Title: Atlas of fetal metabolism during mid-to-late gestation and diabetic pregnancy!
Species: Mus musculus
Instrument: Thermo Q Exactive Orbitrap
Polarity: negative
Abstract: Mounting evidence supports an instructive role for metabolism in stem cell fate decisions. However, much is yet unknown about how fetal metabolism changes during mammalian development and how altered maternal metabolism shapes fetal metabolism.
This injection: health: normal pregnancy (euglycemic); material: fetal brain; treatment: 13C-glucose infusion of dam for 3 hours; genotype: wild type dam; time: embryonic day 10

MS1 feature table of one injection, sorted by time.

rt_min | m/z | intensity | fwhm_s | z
1.43 | 716.519 | 1.3e5 | 11 | -
1.43 | 819.514 | 8.9e4 | 12 | -
1.48 | 297.278 | 2.8e5 | 17 | -
1.48 | 283.387 | 2.8e5 | 31 | -
1.48 | 283.327 | 2.5e5 | 22 | -
1.48 | 267.231 | 2.5e5 | 19 | -
1.48 | 714.504 | 2.4e5 | 22 | -
1.48 | 892.566 | 2.1e5 | 20 | -
1.48 | 337.203 | 1.9e5 | 22 | -
1.48 | 894.580 | 1.8e5 | 34 | -
1.48 | 240.057 | 1.7e5 | 31 | -
1.48 | 742.535 | 1.7e5 | 22 | -
1.48 | 896.594 | 1.6e5 | 19 | -
1.48 | 121.321 | 1.6e5 | 20 | -
1.48 | 473.279 | 1.5e5 | 25 | -
1.48 | 381.229 | 1.5e5 | 22 | -
1.48 | 241.054 | 1.3e5 | 22 | -
1.48 | 565.345 | 1.2e5 | 17 | -
1.53 | 639.149 | 2.5e5 | 19 | -
1.53 | 309.173 | 2.2e5 | 22 | -
1.53 | 327.162 | 2.1e5 | 22 | -
1.53 | 325.310 | 1.9e5 | 20 | -
1.53 | 335.151 | 1.6e5 | 25 | -
1.53 | 227.293 | 1.5e5 | 11 | -
1.53 | 341.177 | 1.5e5 | 17 | -
1.53 | 353.198 | 1.5e5 | 17 | -
1.53 | 315.073 | 1.5e5 | 11 | -
1.53 | 267.091 | 1.4e5 | 11 | -
1.53 | 375.309 | 1.4e5 | 25 | -
1.53 | 373.043 | 1.4e5 | 11 | -
1.53 | 447.062 | 1.3e5 | 8 | -
1.53 | 401.197 | 1.1e5 | 22 | -
1.53 | 77.476 | 1.1e5 | 14 | -
1.53 | 277.216 | 1.0e5 | 22 | -
1.53 | 341.268 | 9.7e4 | 28 | -
1.53 | 91.176 | 8.3e4 | 43 | -
1.57 | 508.470 | 3.0e5 | 14 | -
1.57 | 283.227 | 3.0e5 | 28 | -
1.57 | 248.079 | 2.8e5 | 20 | -
1.57 | 233.153 | 2.7e5 | 28 | -
1.57 | 91.242 | 2.6e5 | 17 | -
1.57 | 295.226 | 2.5e5 | 17 | -
1.57 | 223.027 | 2.3e5 | 25 | -
1.57 | 249.148 | 2.3e5 | 22 | -
1.57 | 585.507 | 2.1e5 | 14 | -
1.57 | 310.310 | 2.1e5 | 28 | -
1.57 | 277.143 | 2.1e5 | 14 | -
1.57 | 278.196 | 1.8e5 | 25 | -
1.57 | 484.992 | 1.7e5 | 20 | -
1.57 | 270.206 | 1.7e5 | 20 | -
1.57 | 301.237 | 1.7e5 | 14 | -
1.57 | 641.569 | 1.5e5 | 20 | -
1.57 | 682.296 | 1.4e5 | 22 | -
1.57 | 278.297 | 1.3e5 | 23 | -
1.57 | 510.282 | 1.3e5 | 25 | -
1.57 | 88.061 | 1.1e5 | 28 | -
1.57 | 776.555 | 1.1e5 | 20 | -
1.62 | 431.335 | 2.6e5 | 22 | -
1.62 | 412.187 | 2.6e5 | 17 | -
1.62 | 183.137 | 2.3e5 | 11 | -
1.62 | 255.262 | 2.1e5 | 31 | -
1.62 | 225.184 | 1.9e5 | 23 | -
1.62 | 271.153 | 1.8e5 | 26 | -
1.62 | 283.298 | 1.8e5 | 31 | -
1.62 | 373.294 | 1.7e5 | 28 | -
1.62 | 814.519 | 1.7e5 | 34 | -
1.62 | 403.304 | 1.5e5 | 34 | -
1.62 | 325.146 | 1.4e5 | 14 | -
1.62 | 269.174 | 1.4e5 | 14 | -
1.62 | 70.317 | 1.2e5 | 20 | -
1.62 | 325.273 | 1.1e5 | 25 | -
1.62 | 417.320 | 1.1e5 | 28 | -
1.62 | 90.952 | 9.7e4 | 17 | -
1.62 | 700.297 | 9.5e4 | 20 | -
1.66 | 308.222 | 2.9e5 | 20 | -
1.66 | 145.049 | 2.7e5 | 23 | -
1.66 | 213.148 | 2.5e5 | 17 | -
1.66 | 169.121 | 2.3e5 | 23 | -
1.66 | 281.317 | 2.3e5 | 25 | -
1.66 | 429.153 | 2.0e5 | 17 | -
1.66 | 299.200 | 2.0e5 | 17 | -
1.66 | 329.188 | 2.0e5 | 11 | -
1.66 | 239.127 | 1.8e5 | 23 | -
1.66 | 241.143 | 1.8e5 | 32 | -
1.66 | 763.556 | 1.7e5 | 40 | 1
1.66 | 528.306 | 1.6e5 | 25 | -
1.66 | 284.319 | 1.3e5 | 14 | -
1.66 | 823.578 | 1.1e5 | 40 | -
1.71 | 286.273 | 2.7e5 | 34 | -
1.71 | 199.132 | 2.7e5 | 17 | -
1.71 | 720.893 | 2.4e5 | 23 | 2
1.71 | 582.338 | 2.3e5 | 23 | -
1.71 | 403.000 | 2.3e5 | 20 | -
1.71 | 280.302 | 2.2e5 | 14 | -
1.71 | 283.293 | 2.2e5 | 22 | -
1.71 | 412.175 | 2.2e5 | 17 | -
1.71 | 323.268 | 1.8e5 | 17 | -
1.71 | 326.232 | 1.8e5 | 17 | -
1.71 | 401.039 | 1.8e5 | 17 | -
1.71 | 524.275 | 1.7e5 | 20 | -
1.71 | 307.274 | 1.6e5 | 23 | -
1.71 | 258.115 | 1.2e5 | 14 | -
1.71 | 287.221 | 1.2e5 | 14 | -
1.71 | 257.138 | 1.1e5 | 32 | -
1.71 | 395.272 | 9.8e4 | 34 | -
1.76 | 163.111 | 2.9e5 | 17 | -
1.76 | 141.090 | 2.9e5 | 20 | -
1.76 | 280.330 | 2.8e5 | 26 | -
1.76 | 467.157 | 2.7e5 | 11 | -
1.76 | 270.115 | 2.6e5 | 14 | -
1.76 | 387.023 | 2.1e5 | 14 | -
1.76 | 227.127 | 2.0e5 | 20 | -
1.76 | 166.039 | 2.0e5 | 26 | -
1.76 | 433.148 | 2.0e5 | 14 | -
1.76 | 215.164 | 1.3e5 | 11 | -
1.76 | 436.280 | 1.3e5 | 23 | -
1.76 | 283.200 | 1.2e5 | 14 | -
1.76 | 249.169 | 1.1e5 | 11 | -
1.76 | 177.090 | 1.0e5 | 14 | -
1.76 | 225.111 | 7.5e4 | 17 | -
1.81 | 99.043 | 2.8e5 | 20 | -
1.81 | 242.175 | 2.4e5 | 14 | -
1.81 | 143.069 | 2.2e5 | 32 | -
1.81 | 480.307 | 2.1e5 | 23 | -
1.81 | 604.322 | 2.1e5 | 23 | -
1.81 | 478.291 | 2.0e5 | 29 | -
1.81 | 201.148 | 1.5e5 | 14 | -
1.81 | 243.170 | 1.5e5 | 11 | -
1.81 | 280.307 | 1.5e5 | 20 | -
1.81 | 716.519 | 1.2e5 | 23 | -
1.81 | 288.939 | 1.1e5 | 20 | -
1.86 | 155.069 | 2.7e5 | 20 | -
1.86 | 185.117 | 2.3e5 | 20 | -
1.86 | 267.112 | 2.2e5 | 17 | -
1.86 | 213.021 | 2.0e5 | 9 | -
1.86 | 213.112 | 1.4e5 | 20 | -
1.86 | 554.306 | 1.3e5 | 11 | -
1.86 | 139.075 | 1.0e5 | 20 | -
1.86 | 409.233 | 9.9e4 | 26 | -
1.86 | 286.942 | 8.2e4 | 20 | -
1.86 | 241.106 | 6.7e4 | 20 | -
1.86 | 182.987 | 6.4e4 | 102 | -
1.90 | 147.083 | 2.5e5 | 14 | -
1.90 | 227.175 | 2.2e5 | 26 | -
1.90 | 145.122 | 2.1e5 | 14 | -
1.90 | 182.047 | 2.0e5 | 12 | -
1.90 | 187.132 | 1.4e5 | 26 | -
1.90 | 421.271 | 1.4e5 | 40 | -
1.90 | 156.101 | 1.1e5 | 17 | -
1.90 | 243.122 | 1.1e5 | 20 | -
1.90 | 227.091 | 7.8e4 | 23 | -
1.90 | 359.305 | 7.5e4 | 14 | -
1.90 | 772.524 | 7.4e4 | 18 | -
1.95 | 194.987 | 2.7e5 | 12 | -
1.95 | 127.075 | 2.7e5 | 17 | -
1.95 | 145.085 | 2.4e5 | 12 | -
1.95 | 199.096 | 2.3e5 | 17 | -
1.95 | 187.096 | 2.1e5 | 23 | -
1.95 | 169.085 | 2.0e5 | 23 | -
1.95 | 173.117 | 2.0e5 | 23 | -
1.95 | 243.043 | 1.9e5 | 12 | -
1.95 | 238.126 | 1.9e5 | 17 | -
1.95 | 271.190 | 1.8e5 | 17 | -
1.95 | 215.091 | 1.3e5 | 15 | -
1.95 | 183.101 | 1.2e5 | 20 | -
1.95 | 238.107 | 8.3e4 | 165 | -
1.95 | 175.096 | 7.5e4 | 15 | -
1.95 | 182.969 | 7.4e4 | 80 | -
2.00 | 243.159 | 2.9e5 | 23 | -
2.00 | 185.080 | 2.8e5 | 20 | -
2.00 | 203.091 | 2.4e5 | 9 | -
2.00 | 200.127 | 2.3e5 | 20 | -
2.00 | 233.101 | 2.3e5 | 12 | -
2.00 | 149.059 | 1.7e5 | 12 | -
2.00 | 217.106 | 1.7e5 | 9 | -
2.00 | 173.080 | 1.6e5 | 12 | -
2.00 | 171.064 | 1.5e5 | 12 | -
2.00 | 214.143 | 1.4e5 | 12 | -
2.00 | 213.075 | 1.2e5 | 15 | -
2.00 | 201.075 | 1.2e5 | 40 | -
2.00 | 245.138 | 1.0e5 | 24 | -
2.05 | 150.054 | 1.6e5 | 28 | -
2.05 | 171.010 | 9.3e4 | 21 | -
2.05 | 146.023 | 9.0e4 | 43 | -
2.10 | 151.038 | 1.3e5 | 42 | -
2.10 | 191.101 | 1.1e5 | 31 | -
2.10 | 156.065 | 5.4e4 | 106 | -
2.10 | 310.128 | 5.3e4 | 18 | -
2.10 | 249.087 | 3.6e4 | 28 | -
2.15 | 80.963 | 6.0e4 | 150 | -
2.15 | 208.059 | 5.5e4 | 43 | -
2.15 | 182.896 | 5.4e4 | 68 | -
2.20 | 186.112 | 2.4e5 | 59 | -
2.20 | 150.000 | 1.1e5 | 19 | -
2.20 | 214.986 | 9.1e4 | 15 | -
2.20 | 206.021 | 8.8e4 | 19 | -
2.20 | 103.075 | 7.5e4 | 22 | -
2.20 | 215.054 | 3.6e4 | 22 | -
2.20 | 119.033 | 3.5e4 | 113 | -
2.25 | 121.022 | 2.3e5 | 9 | -
2.25 | 237.090 | 1.3e5 | 71 | -
2.25 | 149.026 | 9.8e4 | 40 | -
2.25 | 231.133 | 5.9e4 | 50 | -
2.25 | 139.005 | 5.8e4 | 53 | -
2.25 | 206.138 | 5.7e4 | 37 | -
2.25 | 102.036 | 4.8e4 | 273 | -
2.25 | 118.049 | 4.6e4 | 56 | -
2.25 | 665.297 | 4.0e4 | 16 | -
2.25 | 200.037 | 2.9e4 | 37 | -
2.25 | 178.013 | 2.7e4 | 28 | -
2.30 | 120.992 | 2.7e5 | 22 | -
2.30 | 296.081 | 2.4e5 | 34 | -
2.30 | 232.117 | 8.5e4 | 50 | -
2.30 | 280.319 | 5.8e4 | 25 | -
2.30 | 188.033 | 5.5e4 | 34 | -
2.30 | 165.977 | 5.2e4 | 16 | -
2.30 | 185.044 | 3.5e4 | 53 | -
2.36 | 170.995 | 1.9e5 | 154 | -
2.36 | 77.038 | 1.4e5 | 37 | -
2.36 | 118.039 | 1.1e5 | 19 | -
2.36 | 361.044 | 4.5e4 | 53 | -
2.36 | 205.106 | 3.8e4 | 37 | -
2.36 | 275.102 | 3.7e4 | 43 | -
2.36 | 127.050 | 3.4e4 | 53 | -
2.36 | 342.165 | 2.8e4 | 28 | -
2.41 | 121.010 | 1.1e5 | 44 | -
2.41 | 221.101 | 7.3e4 | 40 | -
2.41 | 244.963 | 4.5e4 | 273 | -
2.41 | 221.080 | 3.3e4 | 40 | -
2.41 | 153.065 | 2.7e4 | 43 | -
2.41 | 133.085 | 2.3e4 | 19 | -
2.46 | 121.023 | 3.0e5 | 22 | -
2.46 | 154.997 | 2.4e5 | 19 | -
2.46 | 176.037 | 2.3e5 | 44 | 1
2.46 | 121.018 | 1.7e5 | 19 | -
2.46 | 121.008 | 1.4e5 | 19 | -
2.46 | 121.036 | 1.3e5 | 37 | -
2.46 | 188.985 | 9.7e4 | 16 | -
2.46 | 115.002 | 9.0e4 | 110 | -
2.46 | 277.058 | 6.0e4 | 22 | -
2.46 | 116.070 | 3.5e4 | 65 | -
2.46 | 169.121 | 2.1e4 | 97 | -
2.51 | 121.044 | 2.1e5 | 25 | -
2.51 | 121.038 | 2.0e5 | 34 | -
2.51 | 241.081 | 1.6e5 | 34 | 1
2.51 | 156.995 | 1.3e5 | 25 | -
2.51 | 130.929 | 8.1e4 | 28 | -
2.51 | 99.007 | 8.0e4 | 62 | -
2.51 | 123.900 | 6.3e4 | 40 | -
2.51 | 111.006 | 4.3e4 | 69 | -
2.51 | 132.866 | 4.0e4 | 37 | -
2.51 | 132.927 | 3.3e4 | 28 | -
2.51 | 141.017 | 1.7e4 | 53 | -
2.57 | 121.064 | 2.7e5 | 16 | -
2.57 | 120.993 | 2.6e5 | 34 | -
2.57 | 114.935 | 5.0e4 | 37 | -
2.57 | 257.076 | 3.8e4 | 31 | -
2.57 | 411.186 | 3.2e4 | 25 | -
2.57 | 116.933 | 2.4e4 | 44 | -
2.62 | 121.024 | 2.4e5 | 31 | -
2.62 | 144.065 | 9.7e4 | 50 | -
2.62 | 250.035 | 9.4e4 | 145 | -
2.62 | 125.023 | 4.2e4 | 44 | -
2.62 | 80.010 | 1.8e4 | 78 | -
2.62 | 236.172 | 1.7e4 | 12 | -
2.67 | 194.011 | 2.2e5 | 37 | -
2.67 | 131.033 | 5.9e4 | 72 | -
2.67 | 161.080 | 4.5e4 | 47 | -
2.67 | 105.934 | 3.6e4 | 47 | -
2.67 | 283.081 | 1.8e4 | 28 | -
2.67 | 213.123 | 1.5e4 | 53 | -
2.67 | 144.011 | 1.5e4 | 37 | -
2.72 | 151.049 | 2.3e5 | 28 | -
2.72 | 206.045 | 1.2e5 | 141 | -
2.72 | 116.927 | 1.1e5 | 12 | -
2.72 | 242.981 | 6.0e4 | 37 | -
2.72 | 211.036 | 2.9e4 | 18 | -
2.72 | 186.075 | 2.7e4 | 88 | -
2.72 | 432.178 | 2.6e4 | 40 | -
2.72 | 110.023 | 2.5e4 | 91 | -
2.72 | 187.115 | 2.4e4 | 47 | -
2.77 | 177.021 | 1.4e5 | 31 | -
2.77 | 121.046 | 8.8e4 | 41 | -
2.77 | 184.966 | 5.3e4 | 91 | -
2.77 | 137.034 | 3.6e4 | 37 | -
2.77 | 188.938 | 3.5e4 | 75 | -
2.77 | 198.039 | 3.1e4 | 44 | -
2.77 | 149.042 | 2.8e4 | 44 | -
2.77 | 167.045 | 2.0e4 | 31 | -
2.77 | 188.001 | 2.0e4 | 16 | -
2.77 | 100.021 | 2.0e4 | 85 | -
2.77 | 195.042 | 2.0e4 | 28 | -
2.77 | 312.009 | 2.0e4 | 56 | -
2.82 | 138.054 | 2.4e5 | 47 | 1
2.82 | 121.041 | 2.0e5 | 40 | -
2.82 | 153.980 | 8.5e4 | 41 | -
2.82 | 182.954 | 7.0e4 | 68 | -
2.82 | 187.107 | 4.1e4 | 69 | -
2.82 | 116.958 | 4.1e4 | 113 | -
2.82 | 114.018 | 3.1e4 | 37 | -
2.82 | 151.005 | 2.5e4 | 25 | -
2.82 | 355.096 | 2.3e4 | 72 | -
2.82 | 191.091 | 2.1e4 | 75 | -
2.82 | 277.118 | 1.9e4 | 50 | -
2.88 | 217.002 | 1.8e5 | 44 | -
2.88 | 192.032 | 1.3e5 | 44 | -
2.88 | 199.059 | 1.1e5 | 16 | -
2.88 | 162.029 | 1.1e5 | 28 | -
2.88 | 155.070 | 9.3e4 | 19 | -
2.88 | 217.118 | 6.8e4 | 47 | -
2.88 | 113.034 | 6.1e4 | 37 | -
2.88 | 154.062 | 5.1e4 | 16 | -
2.88 | 168.065 | 3.0e4 | 53 | -
2.88 | 243.133 | 2.7e4 | 100 | -
2.88 | 272.017 | 2.7e4 | 62 | -
2.88 | 140.976 | 1.7e4 | 56 | -
2.93 | 218.999 | 6.0e4 | 38 | -
2.93 | 122.966 | 5.7e4 | 97 | -
2.93 | 158.044 | 5.4e4 | 50 | -
2.93 | 182.937 | 5.4e4 | 34 | -
2.93 | 230.138 | 5.0e4 | 47 | -
2.93 | 186.148 | 4.6e4 | 50 | -
2.93 | 460.193 | 3.3e4 | 37 | -
2.93 | 114.054 | 2.9e4 | 103 | -
2.93 | 290.028 | 2.6e4 | 66 | -
2.93 | 152.045 | 2.5e4 | 34 | -
2.93 | 166.075 | 2.4e4 | 88 | -
2.93 | 465.196 | 2.2e4 | 28 | -
2.93 | 210.043 | 2.2e4 | 38 | -
2.98 | 133.990 | 1.4e5 | 28 | -
2.98 | 138.018 | 1.1e5 | 121 | -
2.98 | 252.086 | 1.0e5 | 53 | -
2.98 | 290.061 | 6.9e4 | 31 | -
2.98 | 162.021 | 6.0e4 | 41 | -
2.98 | 119.070 | 4.7e4 | 35 | -
2.98 | 281.088 | 4.6e4 | 38 | -
2.98 | 397.170 | 4.4e4 | 25 | -
2.98 | 160.096 | 3.9e4 | 59 | -
2.98 | 261.054 | 2.8e4 | 50 | -
2.98 | 197.962 | 2.8e4 | 19 | -
2.98 | 284.087 | 2.6e4 | 47 | -
2.98 | 258.144 | 2.1e4 | 47 | -
2.98 | 445.076 | 1.9e4 | 25 | -
2.98 | 151.015 | 1.8e4 | 25 | -
2.98 | 220.935 | 1.5e4 | 69 | -
3.03 | 227.066 | 2.9e5 | 31 | 1
3.03 | 255.087 | 6.3e4 | 41 | -
3.03 | 263.043 | 5.2e4 | 28 | -
3.03 | 249.048 | 3.3e4 | 31 | -
3.03 | 438.153 | 2.3e4 | 28 | -
3.03 | 251.164 | 1.5e4 | 50 | -
3.08 | 292.139 | 4.7e4 | 44 | -
3.08 | 103.035 | 3.2e4 | 22 | -
3.08 | 230.076 | 1.8e4 | 25 | -
3.08 | 238.086 | 1.5e4 | 13 | -
3.08 | 262.143 | 1.5e4 | 25 | -
3.14 | 186.039 | 5.7e4 | 41 | -
3.14 | 183.029 | 4.8e4 | 16 | -
3.14 | 207.064 | 4.2e4 | 31 | -
3.14 | 436.112 | 3.6e4 | 41 | -
3.14 | 201.086 | 2.6e4 | 53 | -
3.14 | 388.134 | 2.3e4 | 28 | -
3.14 | 168.998 | 2.0e4 | 37 | -
3.14 | 299.094 | 1.7e4 | 34 | -
3.14 | 253.090 | 1.7e4 | 25 | -
3.14 | 100.039 | 1.6e4 | 75 | -
3.14 | 278.087 | 1.5e4 | 28 | -
3.14 | 230.984 | 1.3e4 | 54 | -
3.14 | 103.044 | 1.2e4 | 13 | -
3.19 | 462.189 | 5.3e4 | 82 | -
3.19 | 162.066 | 5.0e4 | 57 | -
3.19 | 218.188 | 4.6e4 | 19 | -
3.19 | 103.002 | 3.6e4 | 119 | -
3.19 | 256.058 | 3.0e4 | 54 | -
3.19 | 449.186 | 2.9e4 | 28 | -
3.19 | 182.946 | 2.9e4 | 38 | -
3.19 | 218.123 | 2.8e4 | 35 | -
3.19 | 218.145 | 2.7e4 | 50 | -
3.19 | 182.996 | 2.5e4 | 69 | -
3.19 | 154.013 | 2.3e4 | 47 | -
3.19 | 255.096 | 2.0e4 | 41 | -
3.19 | 149.045 | 1.8e4 | 50 | -
3.24 | 163.070 | 1.6e5 | 50 | 1
3.24 | 163.016 | 1.2e5 | 35 | -
3.24 | 89.014 | 1.0e5 | 13 | -
3.24 | 218.065 | 8.2e4 | 35 | -
3.24 | 103.026 | 3.8e4 | 35 | -
3.24 | 218.081 | 3.5e4 | 35 | -
3.24 | 218.058 | 3.0e4 | 44 | -
3.24 | 218.119 | 2.5e4 | 35 | -
3.24 | 107.048 | 2.4e4 | 44 | -
3.24 | 244.129 | 1.7e4 | 41 | -
3.24 | 225.086 | 1.6e4 | 53 | -
3.24 | 670.280 | 1.4e4 | 16 | -
3.29 | 179.033 | 1.7e5 | 38 | -
3.29 | 218.093 | 7.8e4 | 50 | -
3.29 | 262.066 | 7.5e4 | 41 | -
3.29 | 218.113 | 7.3e4 | 50 | -
3.29 | 451.171 | 5.2e4 | 44 | -
3.29 | 151.011 | 4.9e4 | 25 | -
